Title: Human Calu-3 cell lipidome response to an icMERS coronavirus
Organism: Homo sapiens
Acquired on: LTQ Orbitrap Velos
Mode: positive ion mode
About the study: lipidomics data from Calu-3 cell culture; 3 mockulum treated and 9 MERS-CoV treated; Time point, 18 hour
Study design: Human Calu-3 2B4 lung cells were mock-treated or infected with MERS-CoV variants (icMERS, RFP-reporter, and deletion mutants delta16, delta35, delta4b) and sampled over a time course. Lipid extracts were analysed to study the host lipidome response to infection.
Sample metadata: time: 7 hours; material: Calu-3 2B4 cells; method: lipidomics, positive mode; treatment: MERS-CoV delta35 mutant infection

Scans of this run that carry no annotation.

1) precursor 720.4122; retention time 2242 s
large (> 30 %) | 621.3756
medium (10–30 %) | 720.4102
small (≤ 10 %) | 183.9712	702.6034	364.3067

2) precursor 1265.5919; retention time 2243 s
large (> 30 %) | 644.3340	645.3065	643.3525

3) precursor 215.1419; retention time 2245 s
large (> 30 %) | 159.0548
medium (10–30 %) | 197.1328	187.0892
small (≤ 10 %) | 173.0684	145.0657

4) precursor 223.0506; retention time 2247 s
large (> 30 %) | 204.9645	159.0565
medium (10–30 %) | 143.0115	207.0355	140.9655	182.9840
small (≤ 10 %) | 156.9585	195.0997	179.0916

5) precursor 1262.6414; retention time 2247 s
large (> 30 %) | 952.1110	951.3215
medium (10–30 %) | 952.8992
small (≤ 10 %) | 775.7364	1216.8159	640.4222	641.9120	889.8393	725.5845	899.6705

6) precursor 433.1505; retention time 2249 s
large (> 30 %) | 377.1500	321.0657
medium (10–30 %) | 279.1275	245.0154	223.0559	215.1165

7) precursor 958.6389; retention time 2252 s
large (> 30 %) | 509.1841	621.3086
medium (10–30 %) | 453.1215	279.1135	565.2457	335.1767	271.2053	223.0516
small (≤ 10 %) | 433.1539	215.1424

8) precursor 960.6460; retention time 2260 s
large (> 30 %) | 622.4361	623.3930	621.4329

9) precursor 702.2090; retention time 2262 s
large (> 30 %) | 445.0827	429.0573	667.0801	371.0534	355.0679
medium (10–30 %) | 222.9576	297.0001	280.9837
small (≤ 10 %) | 519.1677	685.4160

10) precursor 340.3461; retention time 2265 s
large (> 30 %) | 323.3116	305.2934
medium (10–30 %) | 322.2953
small (≤ 10 %) | 304.3215	303.3661	270.2420	256.3044	199.1965

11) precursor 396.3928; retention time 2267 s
large (> 30 %) | 223.0513
medium (10–30 %) | 241.0619	159.0802
small (≤ 10 %) | 284.3301	205.0413	175.0152	239.0460	143.0853	378.3715	128.9532

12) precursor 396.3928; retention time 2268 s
large (> 30 %) | 222.9768	378.3470
medium (10–30 %) | 284.3119	379.4365	240.9945	306.3599
small (≤ 10 %) | 323.2777	310.9808	324.3168	360.2915

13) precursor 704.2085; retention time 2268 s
large (> 30 %) | 184.0729
medium (10–30 %) | 355.0648	357.0692
small (≤ 10 %) | 356.0675	129.0428	577.9381	95.0778	566.4980	335.2471	677.7085

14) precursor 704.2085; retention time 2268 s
large (> 30 %) | 669.1833	447.1867	431.2205	373.1700	445.1692
medium (10–30 %) | 430.1993	371.2271	429.2600	446.2679	223.1439

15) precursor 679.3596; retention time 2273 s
large (> 30 %) | 661.6677	662.6057	340.3871	635.2874	594.2806
medium (10–30 %) | 339.4159	660.9593	338.3406	184.0361	605.4922

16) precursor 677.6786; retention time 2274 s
large (> 30 %) | 339.3224	338.3305	340.3238
small (≤ 10 %) | 322.3661

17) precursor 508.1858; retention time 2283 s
large (> 30 %) | 459.1623	237.0614
medium (10–30 %) | 314.3754
small (≤ 10 %) | 311.1795

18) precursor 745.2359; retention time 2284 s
large (> 30 %) | 685.6562	727.7130	184.0804	728.5940	687.6952	686.5652	709.9084
medium (10–30 %) | 660.4984	726.9419	714.8874

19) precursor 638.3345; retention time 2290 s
large (> 30 %) | 582.3171
medium (10–30 %) | 621.4890	581.3102
small (≤ 10 %) | 620.8591	582.9279

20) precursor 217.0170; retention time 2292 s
large (> 30 %) | 157.0701	199.0823	173.0715	155.0243
medium (10–30 %) | 175.0729	176.0433
small (≤ 10 %) | 157.9885	128.9673	115.1264	156.1162

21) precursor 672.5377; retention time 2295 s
large (> 30 %) | 560.4393	475.4339
medium (10–30 %) | 612.5522
small (≤ 10 %) | 501.5080	613.5475	500.4835	518.4173	363.3447	657.6103	476.4677

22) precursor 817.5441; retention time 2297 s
large (> 30 %) | 632.4062	576.3051
medium (10–30 %) | 688.3280	631.7469	219.1209

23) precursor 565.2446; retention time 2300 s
large (> 30 %) | 509.2545
medium (10–30 %) | 335.1592	547.5060
small (≤ 10 %) | 271.2098	453.2035	279.0555	548.4866	546.5479	241.2296	371.1604

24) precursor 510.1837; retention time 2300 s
large (> 30 %) | 237.0790	223.0515	239.0754	453.1215	510.1864	454.1249	224.0549	238.0794
medium (10–30 %) | 279.1135	280.1172

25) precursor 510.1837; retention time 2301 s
large (> 30 %) | 461.1660	454.1784
medium (10–30 %) | 453.2677	239.0535	237.0703	492.4856
small (≤ 10 %) | 238.0793	491.5026	223.0110	460.0819

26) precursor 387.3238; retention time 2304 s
large (> 30 %) | 201.0973
medium (10–30 %) | 173.0478
small (≤ 10 %) | 369.3865	219.1435	370.3865

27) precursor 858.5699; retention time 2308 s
large (> 30 %) | 673.6771	771.6528	840.8070	659.6633	841.8675	798.5559	815.3865	800.5931	827.5302
medium (10–30 %) | 774.1517

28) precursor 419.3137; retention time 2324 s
large (> 30 %) | 275.1120	127.0285	293.1647
medium (10–30 %) | 85.0451	149.0059	71.0414
small (≤ 10 %) | 289.1819	261.1196	141.1219	113.1530

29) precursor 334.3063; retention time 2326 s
large (> 30 %) | 316.2043	317.3358
medium (10–30 %) | 305.1796	194.1646	207.1237	220.1790	137.0691	161.1087
small (≤ 10 %) | 331.1611	179.0750

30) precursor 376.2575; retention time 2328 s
large (> 30 %) | 358.3931	359.3405	316.3084
medium (10–30 %) | 291.0820	334.2496	321.1853	293.3149	318.2154	341.2963	357.4225

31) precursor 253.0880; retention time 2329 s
large (> 30 %) | 235.1429	210.9355	192.9942	194.9843
medium (10–30 %) | 236.2320	196.2099	217.1434	177.0306	197.1229
small (≤ 10 %) | 175.0404

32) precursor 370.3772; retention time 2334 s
large (> 30 %) | 195.0358
medium (10–30 %) | 352.3570	116.9676
small (≤ 10 %) | 329.0070	300.3242	310.9971	268.9501	128.9533	314.3126

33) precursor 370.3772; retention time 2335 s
large (> 30 %) | 352.3903	329.0833
medium (10–30 %) | 353.2960
small (≤ 10 %) | 195.0240	311.1576	282.3478	285.1077	362.2825	355.1165	296.3084

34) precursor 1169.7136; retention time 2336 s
large (> 30 %) | 1085.1763	1152.5898	946.2327	903.6047	1147.6974	1052.3481	1025.7240	1082.7714	792.0617	951.6951

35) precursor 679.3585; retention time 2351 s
large (> 30 %) | 661.6334	662.5730	184.0283	621.4920
medium (10–30 %) | 660.8406	575.4581	590.5709	272.7440	616.0474	634.8832

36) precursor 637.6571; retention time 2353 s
large (> 30 %) | 581.2416	525.1784
medium (10–30 %) | 393.0853	337.0229
small (≤ 10 %) | 469.1162

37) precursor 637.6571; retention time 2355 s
large (> 30 %) | 581.2860
medium (10–30 %) | 582.2968	326.3458
small (≤ 10 %) | 525.2245	312.3539	619.5385

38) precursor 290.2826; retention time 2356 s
large (> 30 %) | 273.2177
medium (10–30 %) | 272.1183	227.2332	232.2739	230.1856	205.0211
small (≤ 10 %) | 231.1448	205.8014	233.1994	207.0888

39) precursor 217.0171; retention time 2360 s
large (> 30 %) | 157.0762	173.0410	199.0696	154.9795
medium (10–30 %) | 174.9886	176.1593	111.0108
small (≤ 10 %) | 114.1163	115.0465	158.0170

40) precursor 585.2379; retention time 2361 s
large (> 30 %) | 568.2327	211.1244
medium (10–30 %) | 567.4319	340.0091
small (≤ 10 %) | 566.4484	472.5305	445.4510

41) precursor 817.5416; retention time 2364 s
large (> 30 %) | 479.2999	688.4036	459.3070	817.5437	744.5314	632.6448
medium (10–30 %) | 800.6827	799.6417	507.4758	576.3646

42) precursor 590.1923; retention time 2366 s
large (> 30 %) | 573.4954	572.5259	571.5633
medium (10–30 %) | 532.6344	505.0391	531.6744	530.8586	529.7271	515.5775
small (≤ 10 %) | 555.7856

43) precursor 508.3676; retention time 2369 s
large (> 30 %) | 314.3573
medium (10–30 %) | 490.5169	453.1392
small (≤ 10 %) | 491.4828

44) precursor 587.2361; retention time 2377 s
large (> 30 %) | 211.2054	341.9992	109.1007	95.0852	128.9533	212.9093	454.2893	326.9765	240.0042	100.9762

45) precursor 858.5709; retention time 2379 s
large (> 30 %) | 840.8320	673.7209	659.7242	771.6692	799.7300	841.7723	773.4774
medium (10–30 %) | 784.5260	184.0483	613.4491

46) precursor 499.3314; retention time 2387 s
large (> 30 %) | 443.2696
medium (10–30 %) | 499.3323	387.2076

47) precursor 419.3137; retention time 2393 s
large (> 30 %) | 275.0933	127.0475	293.1927
medium (10–30 %) | 85.0544	148.9855
small (≤ 10 %) | 71.0573	261.0674	289.1118	401.3863	141.0795

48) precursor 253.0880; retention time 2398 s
large (> 30 %) | 235.1398	211.0353	195.0823	193.0111
medium (10–30 %) | 196.0932	58.9850	236.2180	217.1803
small (≤ 10 %) | 138.0815	207.2047

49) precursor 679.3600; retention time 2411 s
large (> 30 %) | 661.5696	662.6564	619.6643	623.5687	621.4765
medium (10–30 %) | 660.8383	184.0709	601.7153	591.5966	635.5394

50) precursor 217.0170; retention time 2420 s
large (> 30 %) | 157.0347	172.9804	199.1203	154.9802
medium (10–30 %) | 175.9406	115.0068	129.1031	157.9643	175.0201
small (≤ 10 %) | 111.1219

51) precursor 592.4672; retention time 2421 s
large (> 30 %) | 592.4745	574.5004	575.3761
medium (10–30 %) | 532.5800	534.5545	309.0713	533.5574	505.3237	515.4770	183.9940

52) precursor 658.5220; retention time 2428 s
large (> 30 %) | 546.4693	475.4640
medium (10–30 %) | 630.6199
small (≤ 10 %) | 138.0300	363.3380

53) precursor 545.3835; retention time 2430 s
large (> 30 %) | 527.5268
medium (10–30 %) | 487.3512	485.4956	528.5424	509.4587	526.6135	457.3396
small (≤ 10 %) | 484.5652	489.4103	488.6524

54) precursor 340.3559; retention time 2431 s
large (> 30 %) | 286.2984	284.2993
medium (10–30 %) | 285.3055	322.2736
small (≤ 10 %) | 266.2316	323.3693	296.3491	267.3041	248.3130	97.1014

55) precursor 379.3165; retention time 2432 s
large (> 30 %) | 361.3611
medium (10–30 %) | 343.2568	319.2483	362.3364
small (≤ 10 %) | 370.9072	267.2684	123.1028	323.3817	249.2532	179.1749

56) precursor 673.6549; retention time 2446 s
large (> 30 %) | 348.3233	184.0732
medium (10–30 %) | 529.3616
small (≤ 10 %) | 556.3843	104.1068	451.0848	588.4308	359.6798	592.1532	520.3691

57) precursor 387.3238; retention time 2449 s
large (> 30 %) | 201.0758
medium (10–30 %) | 173.0080
small (≤ 10 %) | 369.3274	219.1109	243.2017	217.1427

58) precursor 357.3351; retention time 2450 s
large (> 30 %) | 339.3338
medium (10–30 %) | 340.3852	285.3036	313.3488	287.2272	281.3370	267.0942	321.3538	326.9901	297.1946

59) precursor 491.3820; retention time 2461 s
large (> 30 %) | 473.5217
medium (10–30 %) | 433.4016	431.4037	455.3226	474.4225
small (≤ 10 %) | 449.4580	472.3412	482.6968	406.1500	401.3976

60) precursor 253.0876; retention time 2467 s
large (> 30 %) | 235.1659	210.9892	192.9615	195.0110
medium (10–30 %) | 59.0866	236.1838	196.2205	138.0864	197.1718	169.0446
